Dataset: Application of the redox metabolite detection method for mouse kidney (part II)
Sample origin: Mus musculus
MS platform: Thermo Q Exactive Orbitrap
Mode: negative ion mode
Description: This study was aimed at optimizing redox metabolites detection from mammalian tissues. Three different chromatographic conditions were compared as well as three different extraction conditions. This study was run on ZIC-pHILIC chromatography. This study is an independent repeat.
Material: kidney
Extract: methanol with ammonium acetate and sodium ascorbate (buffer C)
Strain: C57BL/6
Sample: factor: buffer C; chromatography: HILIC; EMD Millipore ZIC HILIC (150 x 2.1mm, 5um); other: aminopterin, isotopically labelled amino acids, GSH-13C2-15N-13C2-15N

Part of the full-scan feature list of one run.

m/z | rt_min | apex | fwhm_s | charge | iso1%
411.133 | 2.38 | 1.6e5 | 7 | - | -
123.082 | 2.38 | 1.4e5 | 18 | - | -
211.098 | 2.38 | 1.3e5 | 18 | - | -
192.059 | 2.38 | 1.3e5 | 6 | - | -
213.113 | 2.38 | 1.2e5 | 13 | - | -
242.013 | 2.38 | 1.2e5 | 8 | - | -
321.095 | 2.38 | 1.1e5 | 11 | - | -
236.042 | 2.38 | 1.1e5 | 6 | - | -
250.145 | 2.38 | 1.0e5 | 13 | - | -
153.056 | 2.38 | 1.0e5 | 9 | - | -
182.010 | 2.38 | 1.0e5 | 91 | - | -
138.942 | 2.38 | 9.8e4 | 10 | - | -
329.118 | 2.38 | 9.6e4 | 10 | - | -
153.992 | 2.38 | 8.4e4 | 13 | - | -
326.071 | 2.38 | 8.1e4 | 9 | - | -
383.083 | 2.38 | 7.4e4 | 4 | - | -
241.108 | 2.40 | 1.7e5 | 13 | - | -
360.239 | 2.40 | 9.4e4 | 4 | - | -
216.070 | 2.41 | 6.3e5 | 9 | - | -
186.059 | 2.41 | 5.6e5 | 7 | - | -
170.065 | 2.41 | 3.0e5 | 7 | - | -
162.023 | 2.41 | 2.6e5 | 12 | - | -
217.098 | 2.41 | 1.7e5 | 6 | - | -
345.120 | 2.41 | 1.6e5 | 6 | - | -
111.045 | 2.41 | 1.6e5 | 25 | - | -
254.059 | 2.41 | 1.4e5 | 4 | - | -
163.077 | 2.41 | 1.3e5 | 19 | - | -
197.082 | 2.41 | 1.3e5 | 34 | - | -
147.030 | 2.41 | 1.1e5 | 16 | - | -
848.605 | 2.41 | 9.5e4 | 19 | - | -
260.096 | 2.41 | 9.1e4 | 4 | - | -
313.250 | 2.41 | 9.1e4 | 7 | - | -
333.113 | 2.41 | 8.6e4 | 4 | - | -
105.019 | 2.41 | 8.0e4 | 13 | - | -
871.661 | 2.41 | 7.1e4 | 7 | - | -
415.234 | 2.43 | 7.2e4 | 9 | - | -
231.081 | 2.43 | 7.0e5 | 5 | - | -
182.046 | 2.43 | 4.8e5 | 6 | - | -
183.103 | 2.43 | 3.3e5 | 10 | - | -
227.165 | 2.43 | 3.1e5 | 6 | - | -
167.071 | 2.43 | 3.0e5 | 15 | - | -
333.032 | 2.43 | 2.5e5 | 6 | - | -
154.087 | 2.43 | 2.3e5 | 19 | - | -
239.997 | 2.43 | 2.1e5 | 7 | - | -
378.242 | 2.43 | 1.8e5 | 8 | - | -
199.098 | 2.43 | 1.6e5 | 15 | - | -
278.107 | 2.43 | 1.4e5 | 3 | - | -
239.104 | 2.43 | 1.2e5 | 6 | - | -
234.697 | 2.43 | 1.2e5 | 7 | - | -
433.209 | 2.43 | 1.2e5 | 4 | - | -
227.050 | 2.43 | 1.2e5 | 4 | - | -
179.071 | 2.43 | 1.0e5 | 18 | - | -
255.699 | 2.43 | 9.9e4 | 4 | - | -
340.268 | 2.43 | 9.7e4 | 6 | - | -
271.155 | 2.43 | 8.4e4 | 12 | - | -
266.140 | 2.43 | 8.1e4 | 4 | - | -
502.668 | 2.43 | 8.0e4 | 4 | - | -
269.212 | 2.43 | 7.8e4 | 3 | - | -
828.580 | 2.43 | 7.6e4 | 21 | - | -
527.680 | 2.43 | 7.3e4 | 6 | - | -
299.150 | 2.43 | 7.1e4 | 4 | - | -
255.160 | 2.45 | 7.7e5 | 5 | 1 | 12
322.779 | 2.45 | 2.0e5 | 4 | - | -
537.665 | 2.45 | 1.7e5 | 6 | 2 | 84
382.551 | 2.45 | 1.4e5 | 6 | - | -
313.435 | 2.45 | 1.1e5 | 3 | - | -
330.149 | 2.45 | 1.0e5 | 4 | - | -
267.124 | 2.45 | 1.0e5 | 6 | - | -
236.093 | 2.45 | 6.3e5 | 4 | - | -
129.056 | 2.45 | 6.2e5 | 9 | - | -
525.665 | 2.45 | 5.4e5 | 7 | 2 | 93
513.665 | 2.45 | 5.0e5 | 6 | 2 | 46
174.059 | 2.45 | 4.9e5 | 7 | - | -
271.076 | 2.45 | 4.9e5 | 4 | - | -
525.161 | 2.45 | 4.6e5 | 4 | - | -
501.665 | 2.45 | 4.4e5 | 6 | 2 | 50
500.657 | 2.45 | 4.3e5 | 4 | 2 | 40
160.077 | 2.45 | 3.8e5 | 4 | - | -
229.156 | 2.45 | 3.8e5 | 7 | - | -
179.065 | 2.45 | 3.7e5 | 12 | - | -
112.986 | 2.45 | 3.7e5 | 10 | - | -
513.161 | 2.45 | 3.5e5 | 6 | - | -
157.087 | 2.45 | 3.4e5 | 34 | - | -
419.617 | 2.45 | 3.3e5 | 4 | 2 | 51
442.091 | 2.45 | 3.1e5 | 4 | 1 | 30
401.219 | 2.45 | 3.0e5 | 6 | 1 | 17
415.198 | 2.45 | 2.6e5 | 5 | - | -
387.203 | 2.45 | 2.4e5 | 4 | - | -
436.079 | 2.45 | 2.3e5 | 4 | - | -
372.547 | 2.45 | 2.0e5 | 5 | - | -
212.093 | 2.45 | 2.0e5 | 9 | - | -
125.061 | 2.45 | 1.8e5 | 15 | - | -
315.023 | 2.45 | 1.7e5 | 4 | - | -
250.039 | 2.45 | 1.7e5 | 3 | - | -
74.025 | 2.45 | 1.7e5 | 9 | - | -
384.596 | 2.45 | 1.6e5 | 3 | - | -
537.161 | 2.45 | 1.6e5 | 6 | - | -
499.649 | 2.45 | 1.5e5 | 5 | - | -
239.140 | 2.45 | 1.5e5 | 100 | - | -
407.281 | 2.45 | 1.5e5 | 4 | - | -
